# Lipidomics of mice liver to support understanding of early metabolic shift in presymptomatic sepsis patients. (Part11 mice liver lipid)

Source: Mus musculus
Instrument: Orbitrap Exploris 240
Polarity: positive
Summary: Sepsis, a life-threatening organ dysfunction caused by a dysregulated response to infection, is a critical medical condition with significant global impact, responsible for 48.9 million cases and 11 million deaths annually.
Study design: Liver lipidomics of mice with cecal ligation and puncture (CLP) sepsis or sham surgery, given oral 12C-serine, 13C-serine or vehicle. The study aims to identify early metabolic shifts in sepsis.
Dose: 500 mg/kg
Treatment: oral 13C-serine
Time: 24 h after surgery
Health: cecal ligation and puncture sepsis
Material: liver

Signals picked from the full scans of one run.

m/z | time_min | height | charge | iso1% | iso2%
810.503 | 6.06 | 5.5e5 | 1 | 71 | -
902.575 | 6.06 | 3.4e5 | 1 | 66 | -
730.245 | 6.06 | 2.0e5 | - | - | -
418.880 | 6.06 | 1.5e5 | - | - | -
818.511 | 6.07 | 4.1e5 | 1 | 68 | -
704.213 | 6.07 | 3.8e5 | - | - | -
767.727 | 6.07 | 3.1e5 | - | - | -
468.389 | 6.07 | 3.0e5 | - | - | -
848.516 | 6.07 | 2.1e5 | - | - | -
344.228 | 6.07 | 2.0e5 | - | - | -
748.559 | 6.07 | 1.9e5 | - | - | -
422.762 | 6.07 | 1.5e5 | - | - | -
844.525 | 6.08 | 9.2e5 | 1 | 54 | 51
702.214 | 6.08 | 6.8e5 | - | - | -
890.521 | 6.08 | 5.0e5 | 1 | 60 | -
703.213 | 6.08 | 5.0e5 | - | - | -
864.510 | 6.08 | 3.2e5 | - | - | -
685.186 | 6.08 | 3.1e5 | - | - | -
686.186 | 6.08 | 2.9e5 | - | - | -
595.137 | 6.08 | 2.6e5 | - | - | -
913.521 | 6.08 | 2.5e5 | - | - | -
242.121 | 6.08 | 2.0e5 | - | - | -
572.437 | 6.08 | 1.6e5 | - | - | -
794.509 | 6.09 | 5.3e5 | 1 | 55 | -
840.506 | 6.09 | 3.3e5 | - | - | -
990.524 | 6.09 | 1.9e5 | - | - | -
748.311 | 6.09 | 1.7e5 | - | - | -
350.254 | 6.10 | 2.0e5 | - | - | -
203.081 | 6.12 | 4.2e5 | - | - | -
796.550 | 6.12 | 2.7e5 | - | - | -
743.545 | 6.12 | 2.3e5 | - | - | -
514.395 | 6.12 | 1.9e5 | - | - | -
877.262 | 6.13 | 7.6e5 | - | - | -
910.311 | 6.13 | 6.6e5 | - | - | -
864.267 | 6.13 | 4.3e5 | - | - | -
227.449 | 6.13 | 3.0e5 | - | - | -
424.364 | 6.13 | 2.2e5 | - | - | -
338.342 | 6.13 | 1.9e5 | - | - | -
283.175 | 6.13 | 1.7e5 | - | - | -
871.180 | 6.14 | 1.3e6 | 1 | 80 | 73
891.277 | 6.14 | 6.8e5 | - | - | -
299.062 | 6.14 | 5.5e5 | - | - | -
764.546 | 6.14 | 4.2e5 | - | - | -
842.591 | 6.14 | 3.6e5 | - | - | -
359.029 | 6.14 | 3.4e5 | - | - | -
452.395 | 6.14 | 2.8e5 | - | - | -
268.978 | 6.14 | 2.0e5 | - | - | -
734.047 | 6.14 | 2.0e5 | - | - | -
815.213 | 6.16 | 8.9e5 | 1 | 71 | 82
851.145 | 6.16 | 6.8e5 | 1 | 74 | -
851.359 | 6.16 | 6.6e5 | - | - | -
355.070 | 6.16 | 5.6e5 | - | - | -
865.268 | 6.16 | 4.8e5 | 1 | 55 | -
371.101 | 6.16 | 3.1e5 | - | - | -
285.010 | 6.16 | 2.6e5 | - | - | -
445.120 | 6.16 | 2.3e5 | - | - | -
878.573 | 6.16 | 2.3e5 | - | - | -
212.816 | 6.16 | 2.1e5 | - | - | -
742.539 | 6.16 | 2.1e5 | - | - | -
203.086 | 6.17 | 8.8e5 | - | - | -
851.166 | 6.17 | 5.5e5 | - | - | -
857.202 | 6.17 | 2.9e5 | - | - | -
212.565 | 6.17 | 2.4e5 | - | - | -
892.540 | 6.17 | 2.2e5 | - | - | -
222.112 | 6.17 | 2.0e5 | - | - | -
225.043 | 6.17 | 1.7e5 | - | - | -
354.285 | 6.17 | 1.6e5 | - | - | -
884.280 | 6.18 | 3.3e5 | - | - | -
911.312 | 6.18 | 2.8e5 | - | - | -
765.549 | 6.18 | 2.7e5 | - | - | -
744.453 | 6.18 | 1.6e5 | - | - | -
767.560 | 6.19 | 2.2e5 | - | - | -
543.340 | 6.19 | 1.6e5 | - | - | -
575.504 | 6.20 | 1.8e5 | - | - | -
777.234 | 6.21 | 2.0e5 | 3 | 88 | -
736.207 | 6.21 | 1.5e5 | - | - | -
521.328 | 6.21 | 1.2e5 | - | - | -
396.332 | 6.21 | 1.2e5 | - | - | -
558.421 | 6.22 | 1.4e5 | - | - | -
777.070 | 6.23 | 1.3e5 | - | - | -
718.539 | 6.23 | 1.2e5 | - | - | -
626.216 | 6.25 | 7.2e5 | 1 | 54 | 44
376.295 | 6.25 | 1.9e5 | - | - | -
519.139 | 6.25 | 1.5e5 | - | - | -
582.473 | 6.26 | 6.4e5 | 1 | 35 | -
751.583 | 6.28 | 3.5e5 | 1 | 40 | -
725.140 | 6.28 | 3.5e5 | - | - | -
685.186 | 6.29 | 6.9e5 | - | - | -
686.188 | 6.29 | 4.9e5 | - | - | -
790.562 | 6.29 | 2.3e5 | 1 | 74 | -
707.168 | 6.29 | 2.2e5 | - | - | -
744.261 | 6.30 | 7.1e5 | 1 | 72 | 49
595.137 | 6.30 | 6.3e5 | 1 | 55 | 44
708.170 | 6.30 | 1.9e5 | 1 | 61 | -
810.529 | 6.30 | 1.8e5 | - | - | -
866.591 | 6.30 | 1.6e5 | - | - | -
344.228 | 6.30 | 1.5e5 | - | - | -
801.583 | 6.30 | 1.4e5 | - | - | -
723.143 | 6.31 | 7.8e5 | 1 | 51 | -
687.185 | 6.31 | 4.0e5 | 1 | 42 | -
